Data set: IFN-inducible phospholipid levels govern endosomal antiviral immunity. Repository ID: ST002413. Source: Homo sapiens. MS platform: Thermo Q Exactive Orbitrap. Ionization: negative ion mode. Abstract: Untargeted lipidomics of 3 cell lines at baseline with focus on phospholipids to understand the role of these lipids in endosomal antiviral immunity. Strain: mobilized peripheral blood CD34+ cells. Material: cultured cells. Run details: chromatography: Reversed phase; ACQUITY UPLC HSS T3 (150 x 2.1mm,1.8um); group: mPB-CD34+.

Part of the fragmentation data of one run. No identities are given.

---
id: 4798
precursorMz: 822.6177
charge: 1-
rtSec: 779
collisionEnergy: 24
mass_to_charge: [61.9870, 154.1161, 156.8039, 251.1583, 279.2337, 281.2490, 352.3849, 493.7702]
h: [999, 34, 50, 38, 77, 36, 38, 38]

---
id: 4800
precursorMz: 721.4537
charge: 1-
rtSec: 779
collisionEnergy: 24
mass_to_charge: [61.9870, 83.0238, 92.0729, 98.9156, 157.1536, 225.1238, 272.8362, 313.3831, 405.3510, 472.2743]
h: [123, 999, 248, 131, 114, 136, 128, 112, 126, 161]

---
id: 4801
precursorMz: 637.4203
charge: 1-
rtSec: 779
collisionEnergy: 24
mass_to_charge: [67.0995, 92.0730, 146.9651, 201.0369, 239.2353, 252.0501, 407.1917, 434.4998, 505.3218, 506.3237, 521.8608]
h: [162, 297, 244, 203, 241, 215, 224, 216, 999, 311, 233]

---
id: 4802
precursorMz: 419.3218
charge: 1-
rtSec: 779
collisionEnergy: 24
mass_to_charge: [59.0125, 59.9260, 134.9304, 148.8182, 183.0889, 411.3757]
h: [999, 509, 638, 554, 643, 709]

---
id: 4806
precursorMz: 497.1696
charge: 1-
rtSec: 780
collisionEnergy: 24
mass_to_charge: [75.9995, 82.0273, 92.0756, 94.8797, 98.0341, 171.9829, 273.0125, 295.9544, 367.3721, 497.1695]
h: [129, 138, 155, 130, 146, 177, 174, 165, 143, 999]

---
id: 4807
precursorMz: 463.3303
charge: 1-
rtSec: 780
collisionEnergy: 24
mass_to_charge: [50.0021, 57.9752, 59.0126, 61.9871, 92.0747, 266.2792]
h: [66, 70, 999, 665, 168, 88]

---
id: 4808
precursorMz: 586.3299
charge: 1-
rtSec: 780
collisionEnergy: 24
mass_to_charge: [61.9870, 69.9734, 255.2329, 380.7778]
h: [999, 68, 107, 85]

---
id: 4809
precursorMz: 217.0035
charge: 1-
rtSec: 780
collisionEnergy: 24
mass_to_charge: [59.0125, 61.9871, 87.8796, 92.0751, 116.9272, 125.8916, 128.1658, 170.8866, 171.8849, 174.9920, 215.0095, 215.0507, 217.0039]
h: [427, 703, 66, 126, 96, 165, 65, 444, 999, 301, 250, 97, 170]

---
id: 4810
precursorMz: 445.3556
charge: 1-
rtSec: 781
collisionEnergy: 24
mass_to_charge: [64.4914, 79.4066, 92.0731, 117.7894, 143.2590, 210.4632, 302.6639, 445.3549]
h: [219, 309, 487, 270, 255, 295, 276, 999]

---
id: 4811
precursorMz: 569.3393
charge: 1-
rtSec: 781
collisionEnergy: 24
mass_to_charge: [61.9871, 178.1427, 391.2353, 393.9035, 523.3304]
h: [266, 271, 999, 256, 358]

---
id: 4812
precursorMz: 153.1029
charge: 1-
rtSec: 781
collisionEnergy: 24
mass_to_charge: [59.0124, 81.0445, 83.0237, 83.0490, 95.0608, 136.0156]
h: [882, 797, 604, 999, 688, 705]

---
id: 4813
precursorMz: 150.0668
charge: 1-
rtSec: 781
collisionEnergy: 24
mass_to_charge: [61.9870, 63.9913, 65.0131, 65.9972, 78.0425, 80.0493, 83.0239, 90.9219, 92.0242, 102.0114, 108.0198, 109.0397, 136.0157, 150.0667]
h: [622, 461, 710, 963, 139, 171, 999, 236, 494, 176, 193, 208, 359, 568]

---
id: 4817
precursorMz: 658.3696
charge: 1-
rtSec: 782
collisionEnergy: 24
mass_to_charge: [53.0616, 61.9870, 92.0721, 92.0773, 357.7670]
h: [55, 999, 78, 88, 80]

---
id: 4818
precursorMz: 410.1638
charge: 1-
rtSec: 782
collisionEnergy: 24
mass_to_charge: [61.9869, 92.0731, 325.1851, 326.1892, 329.8967, 410.1673]
h: [302, 110, 999, 283, 77, 104]

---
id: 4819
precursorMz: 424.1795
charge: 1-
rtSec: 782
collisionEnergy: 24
mass_to_charge: [61.9869, 65.9103, 83.0489, 97.9020, 110.9919, 175.9974, 220.0053, 325.1873, 339.2007, 340.2052]
h: [444, 94, 147, 107, 108, 101, 107, 125, 999, 328]

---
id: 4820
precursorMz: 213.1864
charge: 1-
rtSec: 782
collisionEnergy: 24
mass_to_charge: [57.9316, 59.0124, 61.9870, 71.0532, 75.0677, 102.0713, 124.9576, 140.9312, 167.8721, 168.9886, 180.0333, 180.8587, 197.9915, 213.1857]
h: [59, 125, 375, 47, 44, 61, 70, 53, 101, 145, 188, 90, 101, 999]

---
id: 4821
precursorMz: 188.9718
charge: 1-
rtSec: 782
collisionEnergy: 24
mass_to_charge: [51.9464, 57.9743, 59.0125, 61.9870, 92.0773, 102.9553, 117.1471, 121.0285, 143.8678, 144.8662, 146.9608, 160.9761, 188.9710]
h: [63, 60, 184, 505, 156, 85, 78, 740, 263, 85, 87, 999, 183]

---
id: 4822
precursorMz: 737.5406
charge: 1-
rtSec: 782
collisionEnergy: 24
mass_to_charge: [60.0250, 61.9869, 76.0435, 78.9572, 92.0756, 183.9913, 250.9634, 255.2332, 303.2334, 385.9596, 687.5469, 688.5474]
h: [261, 412, 298, 330, 609, 331, 318, 560, 724, 359, 999, 474]

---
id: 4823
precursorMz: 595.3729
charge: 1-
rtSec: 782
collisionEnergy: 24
mass_to_charge: [61.9870, 92.0742, 139.1357, 194.9792, 463.2711, 464.2758, 505.3185]
h: [733, 513, 454, 362, 545, 429, 999]

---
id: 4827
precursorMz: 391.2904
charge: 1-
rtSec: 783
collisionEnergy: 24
mass_to_charge: [59.0125, 60.0159, 61.9869, 220.0396, 255.9804, 284.0866, 331.2694, 367.7589]
h: [999, 23, 18, 12, 11, 13, 16, 11]

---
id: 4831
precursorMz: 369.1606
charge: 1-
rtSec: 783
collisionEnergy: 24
mass_to_charge: [61.9869, 83.0486, 92.0715, 92.0768, 144.1542, 311.1703, 352.8581]
h: [999, 225, 379, 531, 226, 905, 229]

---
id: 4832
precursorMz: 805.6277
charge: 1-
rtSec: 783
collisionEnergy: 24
mass_to_charge: [92.0754, 253.2188, 254.2210, 255.2336, 256.2362, 279.2352, 281.2496, 282.2526, 532.5341, 627.5226, 628.5203, 730.6315, 743.5463, 759.6161]
h: [165, 273, 219, 336, 242, 195, 346, 217, 135, 999, 446, 128, 187, 298]

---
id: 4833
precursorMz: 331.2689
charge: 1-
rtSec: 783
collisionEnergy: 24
mass_to_charge: [61.9870, 73.9382, 74.9875, 92.0724, 126.9999, 139.1530, 293.9937, 331.2677]
h: [262, 145, 133, 293, 183, 183, 166, 999]

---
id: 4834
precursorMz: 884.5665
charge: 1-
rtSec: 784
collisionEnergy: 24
mass_to_charge: [61.9870, 127.0003, 270.7568, 536.4933]
h: [686, 999, 153, 171]

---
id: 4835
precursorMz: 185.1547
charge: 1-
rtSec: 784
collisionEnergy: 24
mass_to_charge: [59.0126, 61.9870, 100.9325, 115.9196, 126.8468, 141.1277, 183.1008, 183.1388, 185.1543]
h: [999, 333, 126, 167, 113, 130, 104, 187, 711]

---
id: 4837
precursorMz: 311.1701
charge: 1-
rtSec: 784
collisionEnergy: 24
mass_to_charge: [183.0126, 311.1696]
h: [13, 999]

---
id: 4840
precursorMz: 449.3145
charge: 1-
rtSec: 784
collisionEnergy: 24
mass_to_charge: [61.9871, 88.0039, 92.0729, 131.0614, 447.1360]
h: [617, 479, 801, 531, 999]

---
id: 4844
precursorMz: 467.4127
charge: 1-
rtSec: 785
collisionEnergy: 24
mass_to_charge: [61.9869, 83.0490, 110.0010, 467.4105]
h: [503, 999, 127, 318]

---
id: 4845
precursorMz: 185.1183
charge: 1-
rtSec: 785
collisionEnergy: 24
mass_to_charge: [59.0126, 61.9871, 83.0236, 85.0125, 97.9059, 115.9195, 116.9272, 123.0809, 141.0917, 180.0498, 183.1381, 185.1178]
h: [999, 681, 185, 127, 142, 290, 323, 154, 228, 154, 260, 754]

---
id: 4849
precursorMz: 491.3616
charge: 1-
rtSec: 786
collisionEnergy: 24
mass_to_charge: [61.9869, 81.0182, 92.0724, 92.0772, 98.1349, 114.1414, 114.8852, 339.1999]
h: [737, 543, 999, 627, 487, 557, 556, 832]

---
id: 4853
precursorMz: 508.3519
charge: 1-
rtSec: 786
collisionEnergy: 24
mass_to_charge: [59.0126, 61.9870, 67.0533, 69.9038, 83.8891, 87.0747, 92.0716, 92.0770, 146.9645, 204.9639, 222.1258, 261.7475, 323.8061]
h: [635, 999, 43, 48, 45, 50, 102, 109, 56, 75, 50, 56, 53]

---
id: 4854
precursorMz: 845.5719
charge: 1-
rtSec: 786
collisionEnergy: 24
mass_to_charge: [61.9870, 72.9962, 79.0644, 83.0239, 92.0751, 112.9844, 161.8658, 279.2338, 280.2369, 281.2486, 282.2535, 428.8890, 516.2751, 637.4277]
h: [999, 57, 59, 261, 66, 108, 61, 203, 84, 160, 123, 64, 65, 66]

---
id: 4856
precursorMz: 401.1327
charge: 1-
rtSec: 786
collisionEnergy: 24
mass_to_charge: [50.9247, 61.9871, 146.9648, 269.0339, 270.0335]
h: [107, 158, 149, 999, 255]

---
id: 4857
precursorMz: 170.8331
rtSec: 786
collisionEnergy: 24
mass_to_charge: [59.0126, 61.9870, 89.0231, 125.0960, 125.8915, 127.1118, 153.0913, 168.8358, 168.9888, 170.8328]
h: [177, 146, 77, 63, 93, 138, 37, 278, 60, 999]

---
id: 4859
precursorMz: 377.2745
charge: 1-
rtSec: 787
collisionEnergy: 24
mass_to_charge: [61.9871, 92.0756, 185.8922, 269.1770, 307.0898, 321.3773]
h: [486, 999, 342, 383, 335, 391]

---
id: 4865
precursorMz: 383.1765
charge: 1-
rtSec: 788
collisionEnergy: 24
mass_to_charge: [52.9179, 59.0126, 61.9871, 92.0739, 140.1364, 159.9508, 297.1537, 323.1548, 324.1550, 325.1854, 353.1528, 381.3717]
h: [79, 999, 167, 176, 85, 86, 391, 266, 104, 229, 100, 89]

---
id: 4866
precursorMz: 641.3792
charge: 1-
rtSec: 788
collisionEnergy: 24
mass_to_charge: [55.9972, 61.9869, 67.8816, 92.0736, 463.2757, 464.2775, 505.3216, 595.3706, 634.6867]
h: [246, 325, 242, 987, 999, 448, 651, 407, 348]

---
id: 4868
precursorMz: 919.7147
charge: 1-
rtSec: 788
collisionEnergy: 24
mass_to_charge: [115.9199, 185.0185, 229.0104, 303.2359, 478.3152, 490.2830, 491.6590, 741.6073, 742.6096]
h: [406, 277, 249, 242, 259, 225, 247, 999, 680]

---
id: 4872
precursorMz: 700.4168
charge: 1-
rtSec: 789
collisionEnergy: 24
mass_to_charge: [59.0180, 61.9870, 63.0725, 83.0705, 84.1152, 92.0714, 92.0765, 235.2890, 250.9591, 425.1849, 506.3243]
h: [42, 999, 54, 60, 48, 67, 104, 55, 46, 51, 60]

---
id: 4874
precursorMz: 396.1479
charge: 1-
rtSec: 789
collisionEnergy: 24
mass_to_charge: [61.9871, 92.0741, 127.1552, 311.1698, 312.1734, 326.1879, 339.2019, 353.3809]
h: [485, 204, 67, 999, 252, 124, 217, 84]

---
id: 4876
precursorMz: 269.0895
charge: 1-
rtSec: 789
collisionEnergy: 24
mass_to_charge: [59.0125, 61.9870, 88.9477, 116.9397, 132.9487, 209.0640, 267.1997, 267.2339]
h: [999, 203, 103, 95, 95, 137, 128, 272]

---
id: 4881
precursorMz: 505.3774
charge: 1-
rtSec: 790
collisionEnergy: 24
mass_to_charge: [59.0125, 60.0159, 61.9870, 62.0175, 92.0743, 172.9018, 190.9250, 216.8067, 339.1993, 445.3546, 446.3567, 459.3289, 460.3314]
h: [999, 22, 22, 14, 24, 21, 20, 22, 33, 68, 28, 118, 32]

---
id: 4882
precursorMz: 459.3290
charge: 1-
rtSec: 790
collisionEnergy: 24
mass_to_charge: [51.0354, 51.0374, 76.9167, 83.0238, 92.0711, 92.0762, 114.9166, 139.9160, 146.9655, 339.2013, 459.3285]
h: [24, 55, 24, 29, 27, 51, 22, 25, 24, 53, 999]

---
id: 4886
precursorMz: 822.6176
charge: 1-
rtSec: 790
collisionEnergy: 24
mass_to_charge: [61.9871, 84.0575, 92.0758, 104.9314, 133.8340, 141.9254, 147.9180, 209.8517, 279.2336, 341.6656, 765.8011]
h: [999, 28, 86, 32, 33, 38, 34, 37, 56, 33, 36]

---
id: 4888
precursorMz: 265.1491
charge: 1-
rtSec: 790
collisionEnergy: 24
mass_to_charge: [59.9685, 61.9869, 72.9685, 92.0733, 96.9589, 112.9842, 133.1131, 265.1485]
h: [87, 348, 92, 175, 202, 153, 95, 999]

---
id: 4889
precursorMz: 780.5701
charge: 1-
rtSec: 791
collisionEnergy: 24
mass_to_charge: [56.0417, 61.9871, 67.9212, 92.0756, 283.9868, 510.4400]
h: [78, 999, 82, 164, 97, 110]

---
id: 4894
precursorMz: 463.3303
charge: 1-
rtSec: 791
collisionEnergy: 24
mass_to_charge: [51.9067, 53.9476, 59.0126, 61.9870, 92.0741, 93.8604, 94.0057, 311.1697, 448.1192]
h: [80, 70, 999, 640, 166, 85, 89, 171, 103]

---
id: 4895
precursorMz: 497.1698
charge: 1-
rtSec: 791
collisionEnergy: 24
mass_to_charge: [61.9871, 89.8992, 92.0724, 146.8849, 146.9648, 149.0413, 171.9831, 191.8732, 399.0861, 497.1678]
h: [151, 115, 198, 145, 143, 141, 189, 125, 131, 999]

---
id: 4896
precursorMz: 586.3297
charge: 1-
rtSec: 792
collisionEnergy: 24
mass_to_charge: [56.9842, 61.9871, 92.0758, 331.8576, 373.8412, 383.2707]
h: [81, 999, 182, 120, 93, 96]

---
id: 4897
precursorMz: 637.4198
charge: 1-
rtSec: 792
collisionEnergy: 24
mass_to_charge: [61.9870, 92.0729, 92.0781, 130.0066, 304.7651, 505.3238, 535.2000]
h: [480, 979, 464, 551, 424, 999, 451]

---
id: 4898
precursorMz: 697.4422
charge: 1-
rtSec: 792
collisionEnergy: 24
mass_to_charge: [92.0754, 161.0171, 300.8374, 505.3246, 564.8967, 618.0637]
h: [240, 181, 186, 999, 221, 182]

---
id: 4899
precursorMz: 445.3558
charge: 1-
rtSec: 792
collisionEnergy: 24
mass_to_charge: [61.9871, 73.9281, 92.0727, 126.0628, 146.9652, 209.1379, 312.1165, 325.1853, 445.3542]
h: [628, 361, 763, 316, 417, 394, 406, 697, 999]

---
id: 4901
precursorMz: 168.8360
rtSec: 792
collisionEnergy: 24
mass_to_charge: [59.0125, 61.9871, 68.9945, 83.0238, 95.9181, 102.9405, 105.0219, 109.0398, 125.0960, 168.8357]
h: [190, 515, 41, 658, 40, 45, 40, 66, 86, 999]

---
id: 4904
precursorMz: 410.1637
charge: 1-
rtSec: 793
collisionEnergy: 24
mass_to_charge: [61.9869, 131.0247, 131.9037, 173.9624, 237.8867, 245.2113, 258.0864, 325.1850, 326.1873, 391.2375, 406.0683]
h: [253, 75, 84, 75, 87, 75, 76, 999, 268, 104, 85]

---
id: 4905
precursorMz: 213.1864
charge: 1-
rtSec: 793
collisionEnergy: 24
mass_to_charge: [51.0239, 59.0125, 61.9870, 92.0734, 126.9539, 168.9886, 169.1590, 180.0330, 197.9920, 198.0932, 213.1860]
h: [48, 142, 433, 122, 56, 63, 80, 271, 141, 53, 999]

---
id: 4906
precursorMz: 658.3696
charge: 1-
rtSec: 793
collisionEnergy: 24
mass_to_charge: [61.9870, 91.9350, 92.0753, 160.1193, 297.0461, 372.9829, 383.7115, 606.1456]
h: [999, 70, 111, 69, 79, 82, 75, 74]

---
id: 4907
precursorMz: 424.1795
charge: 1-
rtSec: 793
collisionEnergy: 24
mass_to_charge: [61.9869, 339.2018, 340.2037, 368.8268, 424.1792]
h: [350, 999, 444, 115, 178]

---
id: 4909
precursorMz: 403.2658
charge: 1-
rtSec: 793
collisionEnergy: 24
mass_to_charge: [61.9869, 84.1032, 92.0713, 92.0763, 138.0993, 165.9609, 234.2343, 269.0343, 270.0351, 382.1628, 403.2627]
h: [343, 162, 170, 336, 154, 136, 177, 400, 167, 147, 999]

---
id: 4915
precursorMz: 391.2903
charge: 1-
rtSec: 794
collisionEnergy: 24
mass_to_charge: [59.0125, 60.0159, 123.9095, 331.2708, 374.3586]
h: [999, 22, 12, 11, 12]

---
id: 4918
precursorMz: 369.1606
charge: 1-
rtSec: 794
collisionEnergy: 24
mass_to_charge: [61.9870, 88.0084, 92.0722, 92.0772, 311.1698]
h: [969, 360, 572, 786, 999]

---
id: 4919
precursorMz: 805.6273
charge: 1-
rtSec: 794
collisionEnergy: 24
mass_to_charge: [92.0715, 92.0768, 253.2187, 254.2200, 255.2332, 256.2370, 279.2336, 280.2374, 281.2472, 303.2349, 627.5214, 628.5291, 722.5159, 759.6152]
h: [315, 330, 241, 198, 446, 382, 217, 343, 410, 999, 964, 785, 259, 442]

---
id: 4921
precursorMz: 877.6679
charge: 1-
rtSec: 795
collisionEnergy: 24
mass_to_charge: [61.9870, 111.8461, 119.9456, 146.9658, 281.2481, 329.2516, 699.5577, 741.5963, 804.7350]
h: [828, 488, 594, 760, 745, 621, 999, 613, 520]

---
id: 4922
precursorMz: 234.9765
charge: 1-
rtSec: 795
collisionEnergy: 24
mass_to_charge: [59.0125, 61.9869, 83.0238, 94.0871, 191.9837, 201.9409, 207.9528, 217.1749, 233.1544, 234.9764]
h: [999, 22, 36, 24, 60, 30, 62, 28, 56, 50]

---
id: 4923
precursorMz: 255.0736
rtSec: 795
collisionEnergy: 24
mass_to_charge: [253.2177]
h: [999]

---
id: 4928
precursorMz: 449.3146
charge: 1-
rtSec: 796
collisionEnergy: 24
mass_to_charge: [60.8920, 61.9870, 87.9102, 92.0751, 95.9162, 269.0362]
h: [621, 999, 609, 897, 588, 779]

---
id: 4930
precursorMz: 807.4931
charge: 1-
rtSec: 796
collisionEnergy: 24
mass_to_charge: [61.9870, 100.9970, 114.1280, 117.0644, 187.1334, 299.0456, 303.2344, 304.2376, 353.4265, 627.5236, 628.5239, 629.5247, 751.9489, 759.6181]
h: [659, 243, 267, 216, 226, 235, 999, 368, 246, 705, 859, 432, 256, 303]

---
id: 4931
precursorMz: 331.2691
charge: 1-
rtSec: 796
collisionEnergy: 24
mass_to_charge: [205.0432, 259.3256, 288.3392, 331.2682]
h: [146, 185, 165, 999]

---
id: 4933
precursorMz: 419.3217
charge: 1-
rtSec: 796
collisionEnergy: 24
mass_to_charge: [59.0124, 61.9869, 85.0627, 97.0168, 100.9087, 417.2127]
h: [999, 486, 406, 385, 381, 506]

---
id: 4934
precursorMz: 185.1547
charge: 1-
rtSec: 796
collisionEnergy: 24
mass_to_charge: [59.0125, 59.0149, 61.9870, 70.0200, 71.9519, 77.0178, 97.0644, 115.9196, 116.9276, 141.0913, 170.0061, 185.1545]
h: [999, 170, 673, 135, 141, 123, 208, 357, 248, 203, 190, 977]

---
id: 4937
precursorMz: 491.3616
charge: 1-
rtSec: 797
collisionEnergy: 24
mass_to_charge: [61.9871, 92.0725, 139.0183, 325.1820]
h: [566, 999, 496, 532]

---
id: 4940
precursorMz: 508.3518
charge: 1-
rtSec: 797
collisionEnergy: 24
mass_to_charge: [59.0125, 59.9037, 61.9870, 68.0032, 76.9475, 84.9853, 92.0725, 92.0775, 112.9827, 129.0747, 156.1423, 411.8481, 443.1217, 461.3340]
h: [762, 74, 999, 84, 80, 87, 166, 120, 80, 94, 95, 107, 99, 110]

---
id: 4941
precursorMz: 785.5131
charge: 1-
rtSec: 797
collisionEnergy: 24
mass_to_charge: [61.9870, 93.0681, 101.9662, 271.1618, 303.2341, 436.2916, 448.4318, 518.6522, 660.8525, 761.3193]
h: [562, 401, 396, 375, 999, 334, 344, 346, 340, 364]

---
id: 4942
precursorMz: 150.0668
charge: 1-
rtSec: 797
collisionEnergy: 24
mass_to_charge: [61.9870, 63.9912, 65.0131, 65.9972, 83.0237, 90.9225, 92.0242, 133.0766, 136.0153, 150.0669]
h: [999, 629, 874, 440, 876, 269, 315, 276, 540, 409]

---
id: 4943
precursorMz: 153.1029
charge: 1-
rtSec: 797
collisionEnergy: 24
mass_to_charge: [59.0125, 68.0160, 76.0808, 81.0445, 83.0239, 83.0488, 95.0602, 151.0388]
h: [760, 350, 341, 999, 898, 409, 858, 475]

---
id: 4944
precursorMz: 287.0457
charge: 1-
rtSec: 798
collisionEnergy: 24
mass_to_charge: [59.0124, 61.9871, 154.9472, 285.2710]
h: [425, 208, 999, 327]

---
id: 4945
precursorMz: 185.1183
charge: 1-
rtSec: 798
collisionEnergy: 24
mass_to_charge: [59.0125, 61.9870, 62.9272, 70.9799, 115.9194, 141.0918, 165.8701, 185.1185]
h: [999, 586, 160, 152, 229, 184, 187, 807]

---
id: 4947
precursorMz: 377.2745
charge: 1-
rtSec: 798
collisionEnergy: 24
mass_to_charge: [71.0823, 92.0750, 225.9232, 226.7598, 327.0677]
h: [296, 999, 330, 362, 325]

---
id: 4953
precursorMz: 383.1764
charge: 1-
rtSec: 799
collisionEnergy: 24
mass_to_charge: [59.0125, 59.9911, 61.9869, 79.0709, 92.0749, 297.1544, 323.1547, 325.1855]
h: [999, 78, 272, 75, 186, 426, 296, 187]

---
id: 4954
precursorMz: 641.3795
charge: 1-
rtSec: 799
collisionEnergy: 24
mass_to_charge: [68.8847, 70.0350, 92.0744, 146.9658, 207.9277, 292.7304, 406.7678, 463.2744, 505.3198, 552.1205]
h: [344, 289, 936, 344, 386, 388, 427, 999, 725, 407]

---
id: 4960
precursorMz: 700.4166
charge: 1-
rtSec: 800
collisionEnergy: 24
mass_to_charge: [61.9870, 92.0719, 92.0776, 218.8392, 240.0148, 256.2371]
h: [999, 103, 86, 54, 47, 49]

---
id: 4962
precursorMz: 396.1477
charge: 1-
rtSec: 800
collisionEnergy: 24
mass_to_charge: [59.0126, 61.9871, 146.9655, 192.2002, 311.1696, 312.1728, 326.1895, 339.2007, 396.1490]
h: [65, 360, 102, 70, 999, 294, 71, 187, 133]

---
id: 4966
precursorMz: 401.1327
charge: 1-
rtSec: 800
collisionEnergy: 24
mass_to_charge: [83.9203, 92.0724, 112.0620, 163.0578, 237.0866, 269.0336, 270.0356, 311.0325]
h: [152, 254, 166, 176, 177, 999, 281, 176]

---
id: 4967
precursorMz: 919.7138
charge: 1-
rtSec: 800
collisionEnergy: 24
mass_to_charge: [108.9650, 115.9195, 331.2657, 337.7003, 343.8276, 374.3548, 394.4316, 741.6093, 742.6062]
h: [232, 412, 248, 235, 259, 272, 229, 999, 615]

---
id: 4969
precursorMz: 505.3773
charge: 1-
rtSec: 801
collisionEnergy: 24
mass_to_charge: [55.0530, 59.0125, 60.0158, 61.9868, 81.1164, 100.0398, 171.9919, 293.3593, 339.2001, 366.4483, 445.3559, 446.3570, 459.3281, 460.3296]
h: [18, 999, 29, 30, 23, 22, 23, 22, 29, 27, 68, 53, 131, 55]

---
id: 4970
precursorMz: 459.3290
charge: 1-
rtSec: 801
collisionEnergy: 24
mass_to_charge: [51.0354, 51.0375, 61.9870, 92.0760, 130.8402, 384.7925, 459.3283]
h: [25, 57, 39, 60, 28, 29, 999]

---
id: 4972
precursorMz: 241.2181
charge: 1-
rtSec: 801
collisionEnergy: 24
mass_to_charge: [54.9497, 57.9743, 59.0124, 61.9870, 70.8941, 123.8669, 156.9813, 225.1496, 241.2176]
h: [29, 29, 159, 285, 34, 35, 44, 59, 999]

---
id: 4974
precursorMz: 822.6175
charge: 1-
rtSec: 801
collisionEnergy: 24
mass_to_charge: [61.9871, 90.0652, 92.0749, 243.8738, 270.8207, 342.2033, 512.4341, 628.5282, 761.6269]
h: [999, 39, 59, 42, 42, 44, 42, 56, 47]

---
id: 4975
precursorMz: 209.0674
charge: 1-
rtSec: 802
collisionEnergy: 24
mass_to_charge: [59.0124, 61.9869, 76.9687, 89.9247, 90.9224, 92.0734, 98.1133, 107.9254, 119.9620, 126.9998, 164.8948, 191.0562, 207.0125, 209.0665]
h: [282, 379, 445, 196, 220, 301, 146, 201, 373, 223, 256, 412, 504, 999]

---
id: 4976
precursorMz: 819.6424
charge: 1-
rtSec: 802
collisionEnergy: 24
mass_to_charge: [57.9742, 61.9871, 92.0767, 241.9706, 253.2187, 279.2322, 281.2490, 357.1542, 382.1051, 627.5242, 628.5240, 650.6426, 759.6179]
h: [89, 999, 290, 95, 119, 114, 214, 103, 98, 616, 177, 117, 236]

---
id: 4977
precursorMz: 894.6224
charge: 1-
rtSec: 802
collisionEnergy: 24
mass_to_charge: [92.0709, 92.0761, 281.2499, 331.2659, 332.2693, 348.3025, 682.8976, 701.5601, 821.5950]
h: [170, 452, 999, 667, 189, 183, 179, 261, 240]

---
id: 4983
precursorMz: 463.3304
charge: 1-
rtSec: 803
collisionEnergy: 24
mass_to_charge: [59.0125, 61.9870, 86.0708, 92.0733, 163.9255, 280.8777, 311.1715, 461.3373]
h: [999, 569, 88, 173, 77, 90, 172, 114]
